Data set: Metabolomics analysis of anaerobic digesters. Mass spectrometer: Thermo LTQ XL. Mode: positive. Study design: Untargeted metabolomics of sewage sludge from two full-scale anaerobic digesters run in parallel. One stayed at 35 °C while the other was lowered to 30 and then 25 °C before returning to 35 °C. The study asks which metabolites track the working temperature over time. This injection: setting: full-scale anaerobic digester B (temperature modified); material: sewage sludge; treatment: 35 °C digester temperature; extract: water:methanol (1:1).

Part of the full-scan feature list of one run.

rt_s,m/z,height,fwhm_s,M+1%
45,324.238,8.6e4,6,13
45,249.169,7.3e4,4,-
45,243.170,4.9e4,4,-
45,440.321,4.8e4,5,-
45,438.378,3.7e4,5,24
45,115.075,3.6e4,6,-
45,159.043,3.3e4,7,-
45,208.154,3.1e4,4,-
45,271.151,2.8e4,5,-
45,266.196,2.5e4,5,-
45,142.016,2.3e4,6,-
45,227.164,2.1e4,5,-
45,173.117,1.5e4,4,-
45,198.148,1.1e4,7,-
45,482.368,1.1e4,4,-
45,225.148,9.1e3,8,-
46,382.279,7.6e4,6,22
46,498.362,5.8e4,5,28
46,424.363,3.3e4,3,-
46,329.193,1.8e4,4,-
46,310.222,1.7e4,3,-
46,289.200,1.4e4,8,-
46,200.164,1.3e4,4,-
46,568.477,9.8e3,5,-
47,193.143,1.8e5,3,-
47,482.404,4.5e4,3,-
47,468.390,4.2e4,4,-
47,286.237,1.1e4,5,-
48,284.222,6.9e4,3,-
48,324.069,6.8e4,5,-
48,297.242,6.5e4,5,-
48,526.430,4.1e4,4,-
48,331.209,4.1e4,4,-
48,400.291,3.4e4,4,-
48,268.097,3.3e4,6,-
48,672.489,3.2e4,5,-
48,659.481,3.1e4,4,-
48,673.496,2.9e4,4,-
48,210.170,2.9e4,4,-
48,293.211,2.8e4,5,-
48,730.531,2.3e4,4,-
48,540.446,1.5e4,5,-
48,117.091,1.4e4,5,-
49,272.258,1.9e5,4,19
49,300.289,1.2e5,3,-
49,286.274,7.7e4,3,-
49,288.253,7.7e4,7,15
49,244.190,7.5e4,5,-
49,556.404,5.3e4,7,-
49,585.425,4.8e4,4,-
49,573.407,4.0e4,3,-
49,614.446,4.0e4,6,-
49,527.384,3.8e4,3,-
49,251.185,3.7e4,9,-
49,529.381,3.5e4,3,-
49,114.091,3.4e4,8,-
49,617.433,2.6e4,4,-
49,281.195,2.3e4,3,-
49,223.154,2.2e4,4,-
49,66.150,1.9e4,5,-
49,118.086,1.8e4,14,-
49,342.248,1.6e4,5,-
49,192.141,1.6e4,12,-
49,105.042,1.6e4,4,-
49,230.174,1.1e4,5,-
50,290.268,2.7e5,4,-
50,556.905,1.6e4,4,-
50,194.714,1.0e4,8,-
50,406.202,1.8e5,4,22
50,668.468,2.4e4,4,-
50,165.109,2.3e4,6,-
50,372.259,1.1e4,6,-
50,328.233,1.1e4,5,-
51,316.211,3.6e4,4,-
51,304.299,2.0e4,4,-
52,260.258,8.3e3,5,-
53,358.368,3.4e4,6,28
53,124.086,2.4e4,17,-
53,356.352,1.3e4,6,-
54,123.091,1.1e5,7,-
54,227.175,5.6e4,7,19
54,330.336,2.3e4,6,-
54,101.071,1.7e4,14,-
54,334.295,1.3e4,5,-
55,158.153,1.2e4,9,-
56,273.167,1.2e4,7,-
57,130.159,2.0e5,8,-
57,328.320,1.7e4,8,-
58,302.305,2.8e4,11,21
60,340.047,3.7e4,8,-
60,324.238,1.0e4,20,-
61,74.096,1.5e5,46,3
61,144.138,1.6e4,8,-
61,81.987,1.0e4,30,-
63,391.283,1.1e4,17,-
64,130.159,1.6e5,26,-
64,83.060,5.2e4,46,-
65,88.063,1.6e4,16,-
66,237.169,9.2e3,15,-
67,59.060,2.4e5,6,-
